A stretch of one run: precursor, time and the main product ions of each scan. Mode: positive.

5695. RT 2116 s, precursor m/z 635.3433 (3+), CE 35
513.470 14
543.052 18
545.745 56
561.187 15
596.945 14
597.595 10
669.300 10
672.445 22
673.088 10
707.357 13
720.987 16
721.642 15
792.696 14
818.322 52
859.703 19
861.308 10
868.700 11
895.389 100
1791.697 18
1826.055 10
1863.668 15
1890.707 56

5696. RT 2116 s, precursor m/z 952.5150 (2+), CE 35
367.300 14
464.367 21
550.413 58
561.376 16
770.509 11
818.262 20
868.761 25
869.567 11
895.293 55
896.133 19
898.549 10
917.408 10
995.647 10
1343.828 51
1344.873 29
1354.657 100
1355.756 63
1356.709 15
1440.811 25
1441.877 17
1855.177 9
1899.596 14

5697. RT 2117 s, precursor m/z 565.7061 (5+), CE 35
422.995 27
514.602 21
538.364 31
539.759 27
551.741 17
555.083 100
590.417 19
607.148 33
633.520 39
634.149 36
641.087 18
655.422 32
656.264 22
658.322 17
684.528 15
714.419 30
715.320 19
723.830 23
789.217 24
1894.323 15
1988.626 24
1994.734 21

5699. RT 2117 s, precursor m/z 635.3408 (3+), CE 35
481.030 8
513.215 14
513.825 9
546.112 20
580.123 9
597.263 24
621.567 8
623.772 7
668.952 10
672.596 19
721.278 26
721.940 8
769.688 23
818.327 30
819.026 12
828.632 7
859.577 18
860.238 13
893.688 13
895.259 88
1812.407 33
1897.850 100

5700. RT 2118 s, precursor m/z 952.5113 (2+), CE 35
550.480 60
551.544 12
769.769 23
817.921 17
818.564 14
866.957 11
868.500 15
869.294 28
895.148 44
895.817 33
898.627 22
916.896 14
917.768 12
1006.612 20
1343.750 38
1344.887 23
1345.736 15
1354.675 100
1355.733 65
1440.979 16
1797.563 41
1811.397 15

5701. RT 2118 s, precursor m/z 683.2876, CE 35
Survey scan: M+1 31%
350.207 10
371.125 6
419.342 10
427.392 5
437.064 15
463.301 7
488.102 6
516.198 8
534.290 43
552.193 100
570.287 7
606.898 6
638.329 5
645.322 5
647.287 16
658.301 6
661.795 6
662.965 8
663.969 6
665.266 58
668.032 13
670.155 6

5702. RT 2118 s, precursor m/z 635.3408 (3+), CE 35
367.196 8
481.054 11
513.417 37
514.073 20
545.759 16
573.177 7
597.245 36
627.346 7
669.200 9
672.458 8
673.121 13
721.238 33
744.803 13
769.468 35
782.700 15
818.193 35
818.954 18
859.995 27
860.883 9
869.043 8
895.366 100
896.332 31

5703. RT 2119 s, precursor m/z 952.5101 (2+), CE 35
550.453 50
561.332 16
721.071 12
769.588 7
818.134 30
854.715 7
866.841 12
868.740 19
895.358 51
898.668 16
909.110 10
1006.614 11
1343.885 43
1344.795 17
1354.723 100
1355.759 44
1440.861 13
1441.855 11
1537.929 17
1841.570 35
1872.254 8
1873.293 7

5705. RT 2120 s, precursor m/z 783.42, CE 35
590.594 15
674.447 41
677.425 100
704.109 47
706.355 17
717.253 18
727.697 33
728.406 38
734.035 20
743.386 21
745.790 24
746.622 23
750.245 47
760.435 28
764.125 17
765.205 14

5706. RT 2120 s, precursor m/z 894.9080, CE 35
315.037 9
594.581 17
697.288 61
723.159 8
727.684 9
753.190 8
756.407 11
784.645 11
789.382 8
793.220 100
809.330 17
812.894 81
836.273 13
845.147 13
849.981 10
857.915 9
866.701 11
872.449 10
873.132 25

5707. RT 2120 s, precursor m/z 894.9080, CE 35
697.010 20
708.779 6
710.473 13
756.300 6
793.338 100
795.090 9
796.324 5
811.226 11
812.710 51
813.564 8
826.797 8
838.984 8
843.648 6
852.192 7
858.486 9
863.774 6
871.378 30
872.876 5
873.576 6

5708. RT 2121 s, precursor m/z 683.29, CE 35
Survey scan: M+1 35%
350.240 11
419.165 5
437.217 17
516.237 7
534.231 32
552.310 100
601.221 14
611.814 10
619.023 9
637.157 24
641.737 6
644.241 6
647.214 19
650.408 7
654.330 8
662.544 5
665.297 56
665.988 5
668.975 7
672.155 11
673.905 8
675.241 7

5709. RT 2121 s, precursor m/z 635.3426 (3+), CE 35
480.838 12
513.240 64
545.831 35
561.422 13
573.407 12
597.123 33
597.854 16
598.557 11
611.662 11
669.122 16
672.517 33
673.135 12
679.548 17
720.888 25
721.569 25
769.610 44
787.861 13
818.205 53
859.835 47
868.622 23
895.004 100
895.658 37

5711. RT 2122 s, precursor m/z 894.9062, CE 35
594.530 5
697.398 22
708.990 7
710.729 9
756.661 7
788.903 7
793.394 100
809.280 13
811.062 9
812.849 92
842.543 4
856.048 4
871.221 32
871.850 15
873.166 15
877.528 4
880.903 6

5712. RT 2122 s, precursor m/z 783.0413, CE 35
666.242 18
674.791 50
677.008 51
677.654 42
690.816 19
697.450 41
704.326 31
712.340 19
727.895 100
733.879 25
746.637 19
751.432 21
756.836 27
764.023 18
767.871 41
769.171 68

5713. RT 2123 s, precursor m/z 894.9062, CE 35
634.842 6
697.298 32
704.647 4
709.000 4
711.190 5
756.777 11
793.299 100
805.576 4
808.256 6
809.556 10
812.819 76
827.250 6
844.899 7
850.785 7
871.312 38
872.120 10
873.372 28
874.452 4
881.008 7
883.583 5

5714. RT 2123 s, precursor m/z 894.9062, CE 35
578.337 3
697.361 16
704.471 4
793.447 100
804.689 4
808.194 4
809.284 6
810.538 3
811.193 7
812.900 61
832.973 9
847.435 4
871.358 32
872.044 3
873.292 14
873.952 3

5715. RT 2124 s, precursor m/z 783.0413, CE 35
547.312 13
655.098 14
677.571 100
679.318 22
685.344 18
727.815 30
732.385 18
733.792 33
736.168 28
755.422 28
761.561 14
764.831 36
768.645 41
769.426 13

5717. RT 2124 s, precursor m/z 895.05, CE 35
693.722 8
697.244 16
705.612 6
708.768 16
710.634 11
719.556 13
756.811 14
793.292 65
810.472 11
811.356 9
812.738 100
822.714 12
826.649 6
840.920 9
852.324 7
866.925 6
871.704 28
872.993 6
881.692 6

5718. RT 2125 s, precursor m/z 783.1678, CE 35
594.502 18
647.736 12
675.213 13
677.081 15
677.733 29
697.197 29
704.112 18
710.430 19
718.833 11
723.284 13
727.873 100
734.016 35
743.738 11
745.866 11
753.291 23
755.495 15
759.466 11
762.443 14
763.080 15
765.161 13
766.312 12
768.755 21

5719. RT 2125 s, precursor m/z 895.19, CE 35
697.313 26
705.106 4
715.191 5
727.744 4
756.732 12
793.419 100
801.754 7
804.624 7
809.466 4
811.162 6
812.957 64
815.547 5
826.847 4
868.274 9
871.443 37
872.728 8
873.646 9
881.265 8
885.777 5

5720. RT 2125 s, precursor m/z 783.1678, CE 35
609.172 22
674.241 52
677.490 98
686.165 29
704.417 26
727.879 100
733.870 44
734.588 22
741.976 36
746.323 24
749.107 27
753.103 32
754.046 31
756.198 29
762.654 42
764.337 37
765.674 25
769.015 29
770.097 39
771.499 32

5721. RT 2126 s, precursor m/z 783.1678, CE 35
597.126 46
674.661 100
685.515 63
693.899 47
710.165 94
711.009 55
721.555 83
727.954 56
733.843 56
746.192 52
753.267 86
754.193 55
759.513 66
765.252 77
770.025 46
771.036 64
772.243 72

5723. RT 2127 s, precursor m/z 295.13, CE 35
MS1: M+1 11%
120.021 14
136.074 6
166.005 100
232.038 2
277.097 4
278.166 12

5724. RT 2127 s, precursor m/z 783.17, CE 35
436.650 96
570.384 47
594.533 32
619.337 69
635.538 32
677.354 100
686.091 85
747.341 75
752.578 33
757.287 72
758.272 46
764.092 34

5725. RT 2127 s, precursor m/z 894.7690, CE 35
677.001 5
697.277 25
708.506 6
728.009 8
756.496 15
781.273 5
788.841 11
793.238 98
794.153 8
809.183 8
812.915 100
813.830 5
829.624 5
832.887 7
844.445 5
852.319 6
863.692 5
867.328 7
871.536 42
872.921 11
873.939 9
881.348 8

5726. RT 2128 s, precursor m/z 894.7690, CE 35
697.263 28
708.887 8
756.638 18
763.409 7
789.016 6
793.247 86
805.659 6
809.596 16
810.696 12
812.826 100
813.671 6
847.160 6
851.948 8
858.803 15
864.459 6
870.249 9
871.372 39
873.146 21
873.813 12
880.218 10
881.135 13
883.780 10

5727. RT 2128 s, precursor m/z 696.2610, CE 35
443.996 27
544.483 26
576.482 26
580.264 28
581.121 68
594.567 26
630.746 35
632.129 27
635.098 86
643.121 100
645.707 36
660.345 25
661.855 37
668.184 29
676.180 84
677.403 100
678.645 82
680.267 26
681.341 36

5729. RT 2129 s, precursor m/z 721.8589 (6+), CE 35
330.098 3
656.105 2
660.555 2
700.508 23
701.653 3
705.500 3
706.424 2
708.072 2
780.669 100
800.430 41
825.814 6
826.523 13
840.491 11
874.244 4
900.886 2
975.400 2
1068.643 3
1925.798 4
1954.959 3
1989.652 5
1994.712 6
1995.370 2

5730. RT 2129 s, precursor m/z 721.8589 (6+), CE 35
330.258 4
589.568 5
650.738 5
655.495 4
677.719 5
680.218 5
700.503 14
707.965 5
757.786 5
780.519 100
800.362 49
826.428 17
840.392 9
912.521 4
1923.894 10
1949.370 5
1952.989 6
1971.969 21
1976.559 9
1980.407 9
1988.524 12
1995.393 78

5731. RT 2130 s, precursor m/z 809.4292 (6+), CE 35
684.604 19
705.155 15
760.295 13
776.142 25
779.126 35
780.549 16
797.931 20
800.261 14
822.207 27
869.246 17
872.518 17
884.609 15
896.941 20
908.596 30
912.040 87
934.642 14
961.487 13
1095.919 46
1812.408 16
1862.505 17
1891.533 100
1992.370 29

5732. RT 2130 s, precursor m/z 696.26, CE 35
531.494 8
543.124 13
545.588 9
576.526 13
581.332 22
594.175 11
608.251 10
620.369 8
630.700 11
643.358 26
646.103 11
658.159 8
660.229 11
671.308 13
673.238 10
674.969 21
676.628 40
677.520 100
678.237 21
679.630 39
680.460 8
684.382 10

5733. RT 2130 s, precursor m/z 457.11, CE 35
359.184 3
439.197 100

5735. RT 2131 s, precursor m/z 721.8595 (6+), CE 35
655.424 4
656.181 12
688.662 5
694.154 6
700.478 31
760.104 5
780.635 100
800.331 38
801.233 4
815.665 5
822.895 7
825.968 7
840.324 8
874.179 6
1825.542 4
1877.284 11
1937.660 6
1968.711 5
1975.347 12
1995.561 6
1997.097 5
1998.752 9

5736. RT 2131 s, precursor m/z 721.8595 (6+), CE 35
330.218 4
695.111 3
700.600 26
701.333 3
703.736 6
780.123 8
780.762 100
800.567 34
814.849 4
822.979 4
826.124 14
826.785 7
840.318 9
852.293 3
928.271 4
1912.101 5
1957.806 5
1963.964 4
1967.215 3
1974.337 3
1986.667 3
1998.069 3

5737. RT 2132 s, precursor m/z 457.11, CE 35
359.085 3
439.143 100

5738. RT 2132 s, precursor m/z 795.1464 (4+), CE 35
580.294 20
637.181 26
749.299 20
767.062 20
772.325 35
782.357 16
810.944 16
848.939 23
872.383 24
903.088 23
936.502 15
946.125 18
953.757 47
954.576 14
1010.301 22
1887.270 50
1933.904 14
1949.243 52
1962.183 24
1969.019 20
1973.532 33
1996.267 100

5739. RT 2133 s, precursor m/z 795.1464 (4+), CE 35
566.527 60
580.490 85
636.949 41
763.149 49
772.296 84
782.584 38
811.230 37
872.036 53
872.687 32
882.209 35
903.032 49
930.744 48
936.635 78
945.034 34
945.833 46
953.754 100
1901.816 36
1907.874 33
1921.754 94
1937.766 44
1960.033 48
1970.239 34

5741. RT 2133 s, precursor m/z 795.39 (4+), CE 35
566.514 30
580.594 65
637.047 46
760.076 29
763.787 29
771.950 59
772.722 30
783.169 32
821.832 22
848.563 30
849.429 44
872.180 30
902.659 29
930.771 33
936.699 38
944.928 25
945.604 35
953.765 75
1010.463 44
1354.558 22
1910.718 57
1991.060 100

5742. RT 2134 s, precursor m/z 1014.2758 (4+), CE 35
812.723 18
898.135 9
900.233 8
922.275 11
971.230 38
972.309 9
985.429 100
997.594 10
1133.408 18
1164.977 31
1176.430 88
1177.104 11
1196.933 16
1197.588 10
1251.665 12
1313.635 11
1697.031 26
1868.729 8
1887.788 10
1927.486 10
1957.700 36
1991.308 11

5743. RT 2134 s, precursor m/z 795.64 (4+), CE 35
580.477 30
637.155 24
752.777 17
760.793 16
763.515 16
767.337 23
771.865 17
772.597 26
782.539 15
811.376 20
833.670 15
848.854 22
936.693 31
945.919 17
953.513 20
954.337 23
1010.478 20
1774.935 18
1839.759 22
1982.536 20
1997.241 35
1999.275 100

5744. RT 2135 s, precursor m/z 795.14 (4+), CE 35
580.450 47
623.183 23
636.857 37
718.435 19
738.723 38
749.470 18
762.642 23
763.484 26
772.308 72
776.087 21
780.356 19
811.066 24
843.125 24
848.853 37
872.122 42
882.150 22
945.343 38
953.790 88
1010.450 24
1956.502 48
1962.506 59
1998.882 100

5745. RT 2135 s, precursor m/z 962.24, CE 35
449.938 18
464.708 22
601.018 18
639.295 17
734.180 20
740.648 25
745.601 40
783.643 45
793.092 17
813.463 29
865.819 22
870.502 34
903.999 22
917.147 35
924.335 31
925.616 36
930.792 64
934.838 38
941.200 23
943.625 67
945.517 61
946.350 100

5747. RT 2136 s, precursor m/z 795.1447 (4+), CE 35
566.488 35
580.601 40
637.138 31
718.561 21
749.480 36
762.376 35
763.964 30
772.038 49
777.818 31
778.720 29
848.864 36
855.416 30
930.531 38
936.414 37
946.109 29
953.751 100
954.818 37
1354.591 36
1844.402 36
1890.947 32
1966.071 84
1976.515 84

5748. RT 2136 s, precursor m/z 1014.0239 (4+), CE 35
812.884 13
900.471 20
971.006 40
978.989 9
985.192 68
1071.433 11
1164.911 39
1165.729 9
1176.570 74
1193.816 7
1197.506 8
1229.939 19
1251.670 17
1313.777 7
1793.166 100
1850.353 22
1919.485 10
1925.272 16
1956.346 35
1973.991 42
1988.233 13
1995.414 16

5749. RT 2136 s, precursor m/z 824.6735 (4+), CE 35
746.754 33
750.745 14
784.239 97
786.235 18
791.977 59
808.686 18
870.063 16
877.119 48
945.602 56
1012.860 100
1055.600 36
1176.224 37
1866.751 22
1892.019 16
1899.317 13
1947.716 30
1959.229 61
1960.731 19
1963.194 18
1992.315 32
1993.737 29
1998.908 97

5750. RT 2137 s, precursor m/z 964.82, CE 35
562.495 5
639.601 12
660.832 23
669.143 37
674.282 10
752.490 19
774.482 56
782.423 9
832.957 51
869.657 18
891.075 55
927.188 67
927.891 62
928.970 14
931.758 100
936.129 37
948.670 17
950.359 92

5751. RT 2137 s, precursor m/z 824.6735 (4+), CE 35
746.928 72
778.612 35
784.566 98
785.402 21
792.005 67
877.293 64
879.280 29
908.717 26
945.520 53
946.539 32
970.246 26
1013.167 100
1055.780 21
1089.298 83
1175.882 57
1176.944 29
1851.336 40
1937.367 70
1945.387 44
1959.788 26
1993.522 88
1995.451 43

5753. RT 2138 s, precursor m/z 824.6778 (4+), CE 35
473.302 13
746.622 45
768.413 10
775.063 12
778.501 19
784.268 100
787.533 13
791.944 57
877.270 49
908.279 18
911.190 13
945.569 52
946.705 10
965.932 13
970.216 19
979.247 10
988.727 12
1012.892 84
1055.493 28
1119.286 22
1175.902 52
1972.713 23

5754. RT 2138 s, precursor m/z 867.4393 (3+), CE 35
417.327 13
737.858 14
786.421 6
817.645 39
821.567 5
839.229 16
847.763 5
898.557 6
907.959 28
908.582 5
976.026 8
989.927 7
999.716 10
1016.732 7
1092.335 81
1093.284 10
1882.975 9
1936.695 100
1940.593 7
1941.305 16
1946.648 10
1994.659 57

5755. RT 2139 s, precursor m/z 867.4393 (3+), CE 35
417.242 7
737.646 9
786.282 7
787.609 5
811.561 5
812.196 7
817.869 32
821.975 5
830.100 4
839.094 9
907.805 25
908.579 4
947.397 4
950.033 4
1092.131 34
1092.810 74
1093.826 5
1728.397 9
1964.599 7
1979.272 4
1990.838 5
1999.530 100

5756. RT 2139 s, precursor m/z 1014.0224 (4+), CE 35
812.624 8
957.248 6
970.712 8
985.358 12
991.028 6
994.927 7
1097.186 4
1158.593 5
1165.143 17
1176.628 24
1196.989 8
1229.675 7
1251.540 12
1837.565 6
1849.262 16
1897.985 16
1900.453 6
1967.783 19
1968.582 41
1975.472 42
1987.478 100
1992.991 8

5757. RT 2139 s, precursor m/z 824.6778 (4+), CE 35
473.393 13
746.681 17
778.396 12
784.249 77
785.060 13
787.586 13
790.951 17
791.794 38
804.947 18
876.976 15
878.990 20
945.466 42
946.589 14
1012.747 59
1055.538 17
1175.591 25
1176.250 14
1864.918 12
1883.433 18
1991.263 48
1994.995 100
1999.665 60

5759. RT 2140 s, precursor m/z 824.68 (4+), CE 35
741.614 9
746.404 25
756.875 8
773.236 14
784.186 47
791.815 29
805.870 12
812.658 7
877.184 14
879.247 10
881.589 9
933.103 7
945.770 16
1012.740 49
1055.395 10
1175.790 9
1805.159 16
1890.167 16
1963.104 9
1990.033 100
1993.510 21
1999.791 32

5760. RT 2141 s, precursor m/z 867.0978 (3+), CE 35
702.316 5
737.397 15
780.322 13
786.430 7
817.574 39
818.417 10
847.737 7
853.453 5
907.741 23
928.093 14
947.799 7
984.298 6
1023.654 6
1072.081 7
1092.350 100
1093.166 20
1126.550 5
1843.148 25
1844.233 9
1927.328 6
1956.918 26
1971.638 23

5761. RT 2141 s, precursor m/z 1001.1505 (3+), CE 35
835.665 83
929.801 22
954.436 25
957.524 36
971.904 46
987.037 23
989.484 35
1059.571 40
1084.150 100
1144.490 23
1146.759 22
1199.676 27
1252.671 20
1332.674 45
1356.856 44
1357.748 30
1670.862 27
1893.274 37
1920.063 27
1957.261 29
1985.361 73
1995.887 66

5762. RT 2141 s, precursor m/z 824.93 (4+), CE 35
746.635 51
772.217 11
776.424 12
778.370 14
784.297 100
791.898 64
877.179 63
878.033 25
879.642 27
908.353 13
945.486 45
970.099 14
1012.918 96
1055.502 15
1119.208 18
1176.081 33
1939.488 31
1950.061 24
1957.954 25
1970.061 29
1984.717 14
1994.104 12

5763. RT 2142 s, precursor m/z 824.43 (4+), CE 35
784.122 14
785.082 16
790.728 13
797.954 15
806.291 14
875.019 12
877.162 13
911.039 16
942.962 12
965.840 24
1012.579 20
1175.625 27
1818.432 16
1945.802 100
1955.602 15
1964.154 33
1966.972 16
1969.634 14
1991.641 54
1993.410 25
1994.656 51
1999.530 51

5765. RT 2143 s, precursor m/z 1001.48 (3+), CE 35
835.695 6
910.722 3
920.025 3
960.962 2
963.091 3
971.954 3
989.628 2
1059.528 3
1084.258 3
1146.646 2
1159.042 3
1293.075 2
1332.653 4
1356.888 5
1671.064 3
1778.765 6
1905.981 3
1917.686 6
1971.604 2
1973.561 4
1975.227 3
1983.824 100

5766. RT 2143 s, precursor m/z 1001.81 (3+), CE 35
679.150 29
815.235 26
835.496 63
836.203 34
911.055 32
972.273 51
983.662 35
989.330 24
1059.588 66
1146.763 28
1332.732 61
1333.786 34
1356.771 45
1834.606 33
1908.076 46
1926.522 81
1955.861 100
1976.500 25
1977.847 35
1979.361 31
1987.379 32
1988.136 41

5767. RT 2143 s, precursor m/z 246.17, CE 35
84.912 23
168.953 3
187.014 100
228.081 2
231.116 2

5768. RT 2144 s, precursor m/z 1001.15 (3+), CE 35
835.503 14
957.492 19
971.878 23
975.507 9
1030.961 14
1047.304 9
1059.672 11
1080.230 8
1083.723 74
1126.803 9
1155.276 16
1158.490 31
1176.934 17
1205.878 15
1224.547 7
1225.725 10
1356.854 10
1854.951 7
1953.051 43
1965.388 100
1974.906 18
1987.369 59

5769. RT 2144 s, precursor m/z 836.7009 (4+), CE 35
561.406 11
664.252 8
721.330 11
745.542 8
769.666 7
806.219 9
807.629 17
808.479 27
812.638 10
815.142 7
928.821 100
961.225 49
979.392 7
993.438 21
994.078 11
1077.524 20
1898.127 11
1955.346 17
1959.321 10
1984.478 89
1985.143 29
1995.815 8

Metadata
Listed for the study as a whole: food metagenome, blank sample
Instrument: LTQ-FT (Thermo Fisher Scientific)
Sample: organism: food metagenome; food: Pork sausage Vienna
Study: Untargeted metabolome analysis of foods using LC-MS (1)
